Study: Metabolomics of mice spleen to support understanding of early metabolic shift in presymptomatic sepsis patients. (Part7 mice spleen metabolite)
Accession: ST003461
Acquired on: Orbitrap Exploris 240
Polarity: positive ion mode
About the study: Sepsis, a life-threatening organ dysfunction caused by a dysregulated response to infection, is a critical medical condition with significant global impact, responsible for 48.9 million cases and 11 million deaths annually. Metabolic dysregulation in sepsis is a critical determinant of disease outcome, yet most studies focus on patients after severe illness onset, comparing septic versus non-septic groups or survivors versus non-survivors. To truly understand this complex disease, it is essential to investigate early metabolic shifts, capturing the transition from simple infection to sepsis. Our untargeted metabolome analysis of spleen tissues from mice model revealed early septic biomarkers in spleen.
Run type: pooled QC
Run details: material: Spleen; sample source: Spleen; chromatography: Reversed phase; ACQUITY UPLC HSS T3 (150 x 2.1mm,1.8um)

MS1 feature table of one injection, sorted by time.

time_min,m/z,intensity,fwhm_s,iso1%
7.72,217.122,1.0e6,3,-
7.72,200.164,4.4e5,3,-
7.72,255.157,3.3e5,3,-
7.72,235.169,2.8e5,3,-
7.74,299.062,1.6e6,3,-
7.74,339.054,7.7e5,3,-
7.74,267.195,3.8e5,3,-
7.75,495.224,1.2e6,3,-
7.75,113.060,1.2e6,3,-
7.75,304.175,9.8e5,3,-
7.75,795.104,9.1e5,4,-
7.75,199.180,4.5e5,5,-
7.75,233.117,3.3e5,3,-
7.76,229.180,2.4e6,3,12
7.76,177.055,1.9e6,3,-
7.76,149.023,1.9e6,4,-
7.76,227.212,7.7e5,3,-
7.76,889.975,4.3e5,4,-
7.76,246.222,3.7e5,3,-
7.77,266.152,2.0e6,4,16
7.77,107.049,1.8e6,3,-
7.77,298.178,1.5e6,3,-
7.77,243.195,1.3e6,3,-
7.77,242.212,1.0e6,3,-
7.77,95.085,7.7e5,5,-
7.77,821.747,5.4e5,5,-
7.78,109.101,1.1e6,4,-
7.78,762.908,9.3e5,3,-
7.78,821.516,8.1e5,5,-
7.78,845.954,7.0e5,5,-
7.78,821.671,6.7e5,3,-
7.78,235.133,4.2e5,5,-
7.78,123.080,2.8e5,22,-
7.79,821.592,7.7e5,5,-
7.79,241.178,5.2e5,3,-
7.80,195.138,4.3e5,3,-
7.80,789.105,4.3e5,5,-
7.81,346.222,8.2e5,3,-
7.81,249.148,3.4e5,6,-
7.82,225.043,1.3e6,3,-
7.82,265.053,5.6e5,3,-
7.82,191.164,5.1e5,3,-
7.82,207.032,4.8e5,3,-
7.82,175.112,4.7e5,3,-
7.82,239.058,4.0e5,3,-
7.82,183.138,2.8e5,10,-
7.83,448.218,1.8e6,3,-
7.83,264.055,8.5e5,3,-
7.83,237.079,8.5e5,3,-
7.83,240.196,5.2e5,3,-
7.83,215.164,4.2e5,4,-
7.83,219.138,3.2e5,5,-
7.85,237.157,7.0e5,3,-
7.85,170.154,7.0e5,3,-
7.85,241.141,3.7e5,3,-
7.85,90.977,3.7e5,78,-
7.86,265.104,1.0e6,3,-
7.86,308.170,5.4e5,3,-
7.86,81.070,4.9e5,5,-
7.86,237.147,3.7e5,7,-
7.87,317.244,6.5e5,3,-
7.87,102.091,3.2e5,6,-
7.87,137.132,2.9e5,3,-
7.89,174.992,1.4e6,3,-
7.89,534.255,1.0e6,3,-
7.89,348.990,6.3e5,3,-
7.89,350.987,5.7e5,3,-
7.89,831.038,5.3e5,4,78
7.89,254.994,5.3e5,3,-
7.89,176.989,4.8e5,3,-
7.89,98.984,4.7e5,3,-
7.90,831.338,7.1e5,4,-
7.90,392.228,6.2e5,3,-
7.90,923.263,4.3e5,4,-
7.90,244.206,4.1e5,4,-
7.90,830.936,3.8e5,4,108
7.91,376.259,2.3e6,3,21
7.91,831.137,6.4e5,3,-
7.91,923.486,5.7e5,4,-
7.92,831.238,5.6e5,5,-
7.92,755.765,4.7e5,3,-
7.92,308.185,4.4e5,3,-
7.92,923.375,4.1e5,5,-
7.92,755.672,3.7e5,5,-
7.92,923.598,3.3e5,3,-
7.93,202.180,7.6e5,3,-
7.93,266.139,3.3e5,3,-
7.93,197.154,2.9e5,23,-
7.94,242.211,4.8e5,5,-
7.95,620.291,7.9e5,3,-
7.97,225.149,1.4e6,3,-
7.97,396.274,3.2e5,4,-
7.98,81.070,1.3e6,3,-
7.98,139.148,1.3e6,3,-
7.98,177.127,5.9e5,3,-
7.98,97.101,5.7e5,3,-
7.98,340.348,3.2e5,18,-
7.98,179.107,3.0e5,3,-
7.98,255.136,2.9e5,3,-
7.99,309.204,5.7e5,5,-
7.99,277.178,3.7e5,5,-
7.99,135.080,3.6e5,3,-
7.99,187.148,3.4e5,3,-
7.99,205.159,3.1e5,5,-
8.00,427.317,3.6e5,3,-
8.01,209.154,1.3e6,3,-
8.01,213.149,3.3e5,12,-
8.02,225.196,1.3e6,3,-
8.02,228.269,7.2e5,4,-
8.02,181.122,3.5e5,4,-
8.02,285.206,3.0e5,4,-
8.02,267.195,2.9e5,17,-
8.03,360.324,3.0e6,20,24
8.03,376.298,6.2e5,18,-
8.03,295.190,5.8e5,3,-
8.03,318.281,4.7e5,3,-
8.03,299.062,4.0e5,8,-
8.03,446.239,3.6e5,3,-
8.04,198.185,8.6e5,3,-
8.06,288.290,9.9e5,7,-
8.06,227.201,7.9e5,3,-
8.06,384.275,3.4e5,6,-
8.07,437.193,5.8e5,3,-
8.07,119.086,5.2e5,3,-
8.07,74.068,4.4e5,66,-
8.07,648.149,4.4e5,3,-
8.07,446.254,4.1e5,3,-
8.07,319.175,3.6e5,4,-
8.07,271.188,3.0e5,6,-
8.07,223.169,3.0e5,24,-
8.09,249.206,1.7e6,4,14
8.09,381.298,1.1e6,13,22
8.09,302.269,1.1e6,3,-
8.09,173.154,3.8e5,4,-
8.09,184.170,3.7e5,3,-
8.09,341.305,2.9e5,11,-
8.10,614.181,2.8e6,3,39
8.10,684.164,1.5e6,3,43
8.10,219.138,1.3e6,4,-
8.10,359.316,5.8e5,9,-
8.10,254.211,4.3e5,3,-
8.10,620.363,3.5e5,3,-
8.10,272.222,3.1e5,3,-
8.11,230.248,7.7e5,3,-
8.12,217.122,9.1e5,3,-
8.12,214.253,5.2e5,3,-
8.13,331.217,3.5e5,3,-
8.14,231.159,3.0e6,3,13
8.14,227.164,2.1e6,3,13
8.14,171.102,1.9e6,3,-
8.14,209.154,1.6e6,4,13
8.14,249.146,9.0e5,3,-
8.14,129.055,7.0e5,3,-
8.14,189.112,6.9e5,3,-
8.14,253.180,4.5e5,7,-
8.14,706.328,4.4e5,3,-
8.14,143.070,3.9e5,3,-
8.14,430.347,3.7e5,3,-
8.14,253.141,2.8e5,6,-
8.15,277.180,9.9e5,3,-
8.15,310.235,6.8e5,4,-
8.15,177.127,4.0e5,4,-
8.15,153.127,3.5e5,3,-
8.15,135.117,3.3e5,5,-
8.16,256.227,2.8e6,4,18
8.16,278.209,1.4e6,3,17
8.16,221.117,1.3e6,3,12
8.16,290.269,1.1e6,3,-
8.16,135.080,7.1e5,3,-
8.16,201.128,4.0e5,3,-
8.16,294.206,4.0e5,5,-
8.16,149.060,3.0e5,3,-
8.16,149.096,2.9e5,4,-
8.17,172.170,2.2e6,3,-
8.17,387.193,4.4e5,2,-
8.22,347.125,1.4e6,4,24
8.22,311.128,5.6e5,3,-
8.22,223.075,3.1e5,3,-
8.23,230.248,5.0e5,3,-
8.24,177.055,7.8e5,3,-
8.24,251.128,4.8e5,4,-
8.24,163.039,4.5e5,5,-
8.24,129.127,3.2e5,3,-
8.25,239.162,8.7e5,5,-
8.25,667.915,5.0e5,3,-
8.26,69.070,1.4e6,63,-
8.26,111.117,8.7e5,5,-
8.26,623.889,8.3e5,3,-
8.26,304.300,7.2e5,3,-
8.26,263.081,5.3e5,4,-
8.26,342.170,3.0e5,3,-
8.27,491.309,1.3e6,3,63
8.27,337.075,1.2e6,3,21
8.27,513.824,1.0e6,3,-
8.27,224.063,9.1e5,3,-
8.27,225.060,6.4e5,3,-
8.27,229.143,6.2e5,3,-
8.27,452.870,3.1e5,3,-
8.27,99.008,3.0e5,3,-
8.28,288.290,1.5e6,3,18
